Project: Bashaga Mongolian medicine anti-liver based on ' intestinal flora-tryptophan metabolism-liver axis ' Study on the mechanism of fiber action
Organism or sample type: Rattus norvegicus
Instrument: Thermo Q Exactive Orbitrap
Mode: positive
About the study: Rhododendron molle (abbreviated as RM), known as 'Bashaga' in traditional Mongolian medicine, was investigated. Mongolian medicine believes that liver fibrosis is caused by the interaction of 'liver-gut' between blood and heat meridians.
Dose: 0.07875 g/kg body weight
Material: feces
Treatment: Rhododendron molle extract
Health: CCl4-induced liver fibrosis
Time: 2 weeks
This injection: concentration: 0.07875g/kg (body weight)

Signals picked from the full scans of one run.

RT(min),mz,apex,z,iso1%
2.69,118.1230,4.1e5,-,-
2.69,176.9720,3.6e5,-,-
2.69,187.9642,2.3e5,-,-
2.69,163.9403,2.0e5,-,-
2.72,188.1282,1.2e6,-,-
2.72,277.1394,7.5e5,-,-
2.72,102.1282,7.1e5,-,-
2.72,427.0988,3.4e5,-,-
2.72,264.1080,1.7e5,-,-
2.76,170.0813,2.3e6,-,-
2.76,227.1391,1.8e6,-,-
2.76,130.0501,1.7e6,-,-
2.76,200.1031,1.7e6,-,-
2.76,188.0919,1.6e6,-,-
2.76,247.1289,1.6e6,-,-
2.76,202.1439,1.6e6,-,-
2.76,168.0656,1.5e6,-,-
2.76,272.1241,1.5e6,-,-
2.76,243.1340,1.4e6,-,-
2.76,297.1445,1.4e6,-,-
2.76,212.0919,1.4e6,-,-
2.76,146.1176,1.4e6,-,-
2.76,248.1241,1.4e6,-,-
2.76,218.0846,1.4e6,-,-
2.76,248.1493,1.4e6,-,-
2.76,257.1496,1.4e6,-,-
2.76,274.1033,1.3e6,-,-
2.76,234.1337,1.3e6,-,-
2.76,245.1497,1.2e6,-,-
2.76,224.0917,1.2e6,-,-
2.76,213.1235,1.2e6,-,-
2.76,152.0707,1.2e6,-,-
2.76,283.1290,1.2e6,-,-
2.76,273.1445,1.2e6,-,-
2.76,291.1549,1.2e6,-,-
2.76,231.1340,1.2e6,-,-
2.76,187.1079,1.2e6,-,-
2.76,304.1504,1.1e6,-,-
2.76,268.0929,1.1e6,-,-
2.76,244.1292,1.1e6,-,-
2.76,217.1184,1.1e6,-,-
2.76,215.1027,1.1e6,-,-
2.76,144.1020,1.0e6,-,-
2.76,274.1397,1.0e6,-,-
2.76,259.1290,1.0e6,-,-
2.76,174.0762,9.9e5,-,-
2.76,289.1394,9.8e5,-,-
2.76,275.1601,9.7e5,-,-
2.76,190.1075,9.6e5,-,-
2.76,200.1282,9.6e5,-,-
2.76,270.0972,9.4e5,-,-
2.76,311.1601,9.3e5,-,-
2.76,171.1129,9.3e5,-,-
2.76,199.1079,9.2e5,-,-
2.76,282.1335,9.1e5,-,-
2.76,303.1187,9.0e5,-,-
2.76,174.1127,8.9e5,-,-
2.76,130.0865,8.9e5,-,-
2.76,227.1027,8.7e5,-,-
2.76,203.1392,8.7e5,-,-
2.76,198.0763,8.5e5,-,-
2.76,211.1079,8.3e5,-,-
2.76,315.1550,8.2e5,-,-
2.76,218.1388,8.2e5,-,-
2.76,186.1126,8.2e5,-,-
2.76,186.1238,8.1e5,-,-
2.76,214.1438,8.1e5,-,-
2.76,275.1238,7.9e5,-,-
2.76,268.1544,7.9e5,-,-
2.76,154.0248,7.7e5,-,-
2.76,116.0710,7.7e5,-,-
2.76,242.1025,7.6e5,-,-
2.76,320.1452,7.4e5,-,-
2.76,201.1235,7.4e5,-,-
2.76,703.2766,7.2e5,-,-
2.76,341.1709,7.1e5,-,-
2.76,286.1286,7.0e5,-,-
2.76,245.1134,7.0e5,-,-
2.76,158.1177,6.9e5,-,-
2.76,128.0709,6.9e5,-,-
2.76,156.0769,6.7e5,-,-
2.76,202.1186,6.6e5,-,-
2.76,317.1348,6.6e5,-,-
2.76,114.0553,6.6e5,-,-
2.76,181.0973,6.4e5,-,-
2.76,300.1445,6.3e5,-,-
2.76,126.0553,6.0e5,-,-
2.76,112.0509,5.8e5,-,-
2.76,262.1288,5.8e5,-,-
2.76,359.1812,5.7e5,-,-
2.76,185.1286,5.7e5,-,-
2.76,126.0916,5.7e5,-,-
2.76,266.0884,5.7e5,-,-
2.76,291.1379,5.6e5,-,-
2.76,197.0926,5.5e5,-,-
2.76,272.1605,5.5e5,-,-
2.76,150.0553,5.4e5,-,-
2.76,147.1129,4.9e5,-,-
2.76,234.0981,4.9e5,-,-
2.76,243.1704,4.8e5,-,-
2.76,162.0762,4.7e5,-,-
2.76,305.1344,4.7e5,-,-
2.76,301.1508,4.6e5,-,-
2.76,276.1555,4.6e5,-,-
2.76,302.1347,4.4e5,-,-
2.76,216.1232,4.3e5,-,-
2.76,142.0613,4.3e5,-,-
2.76,142.0864,4.2e5,-,-
2.76,319.1499,4.1e5,-,-
2.76,333.1655,4.1e5,-,-
2.76,340.1867,4.1e5,-,-
2.76,303.1552,4.0e5,-,-
2.76,361.1712,3.9e5,-,-
2.76,172.0970,3.8e5,-,-
2.76,282.1199,3.8e5,-,-
2.76,278.1136,3.8e5,-,-
2.76,294.1448,3.5e5,-,-
2.76,167.0817,3.3e5,-,-
2.76,155.0339,3.1e5,-,-
2.76,134.0602,3.0e5,-,-
2.76,255.1440,3.0e5,-,-
2.76,175.1191,3.0e5,-,-
2.76,285.1082,3.0e5,-,-
2.76,123.0556,2.9e5,-,-
2.76,125.0712,2.8e5,-,-
2.76,122.0603,2.8e5,-,-
2.76,114.0666,2.7e5,-,-
2.76,262.1399,2.6e5,-,-
2.76,280.1755,2.4e5,-,-
2.79,239.1391,2.5e6,1,13
2.79,138.0550,2.1e6,-,-
2.79,267.1340,1.8e6,-,-
2.79,172.1081,1.2e6,-,-
2.79,260.1969,1.0e6,-,-
2.79,342.1660,1.0e6,-,-
2.79,298.1763,9.4e5,-,-
2.79,286.1399,8.7e5,-,-
2.79,285.1445,8.4e5,-,-
2.79,268.1041,8.0e5,-,-
2.79,172.1332,7.6e5,-,-
2.79,287.1240,6.8e5,-,-
2.79,314.1709,6.3e5,-,-
2.79,169.0973,6.1e5,-,-
2.79,312.1553,4.7e5,-,-
2.79,258.1339,3.8e5,-,-
2.79,222.1125,3.1e5,-,-
2.79,276.1443,3.0e5,-,-
2.79,255.0976,2.8e5,-,-
2.79,168.1021,2.3e5,-,-
2.83,194.1178,2.1e6,-,-
2.83,224.1282,2.0e6,-,-
2.83,300.1918,1.9e6,-,-
2.83,261.1446,1.7e6,-,-
2.83,257.1133,1.6e6,-,-
2.83,229.1184,1.4e6,-,-
2.83,167.1180,1.3e6,-,-
2.83,137.1075,1.2e6,-,-
2.83,216.1596,1.2e6,-,-
2.83,186.0763,1.1e6,-,-
2.83,313.1757,9.6e5,-,-
2.83,242.1135,9.4e5,-,-
2.83,195.1131,9.3e5,-,-
2.83,121.0651,9.1e5,-,-
2.83,253.0819,8.9e5,-,-
2.83,262.1110,8.6e5,-,-
2.83,144.0657,8.6e5,-,-
2.83,241.1184,8.5e5,-,-
2.83,151.0616,8.2e5,-,-
2.83,294.1183,8.0e5,-,-
2.83,240.0867,7.9e5,-,-
2.83,182.0677,7.7e5,-,-
2.83,240.1344,7.3e5,-,-
2.83,182.1178,7.3e5,-,-
2.83,246.1448,7.2e5,-,-
2.83,670.3280,7.0e5,-,-
2.83,237.1234,7.0e5,-,-
2.83,271.1290,6.8e5,-,-
2.83,252.1231,6.7e5,-,-
2.83,212.1029,6.5e5,-,-
2.83,260.1494,6.4e5,-,-
2.83,342.1547,6.2e5,-,-
2.83,296.1605,6.1e5,-,-
2.83,258.1450,6.0e5,-,-
2.83,269.1135,5.9e5,-,-
2.83,127.5971,5.9e5,-,-
2.83,216.1345,5.6e5,-,-
2.83,265.1184,5.5e5,-,-
2.83,256.1293,5.0e5,-,-
2.83,357.1654,4.7e5,-,-
2.83,325.1397,4.6e5,-,-
2.83,282.1450,4.6e5,-,-
2.83,232.1181,4.5e5,-,-
2.83,300.1554,4.5e5,-,-
2.83,207.1129,4.5e5,-,-
2.83,218.1025,4.3e5,-,-
2.83,285.1559,4.1e5,-,-
2.83,399.1764,4.1e5,-,-
2.83,228.1232,4.1e5,-,-
2.83,266.1499,4.1e5,-,-
2.83,299.1247,4.0e5,-,-
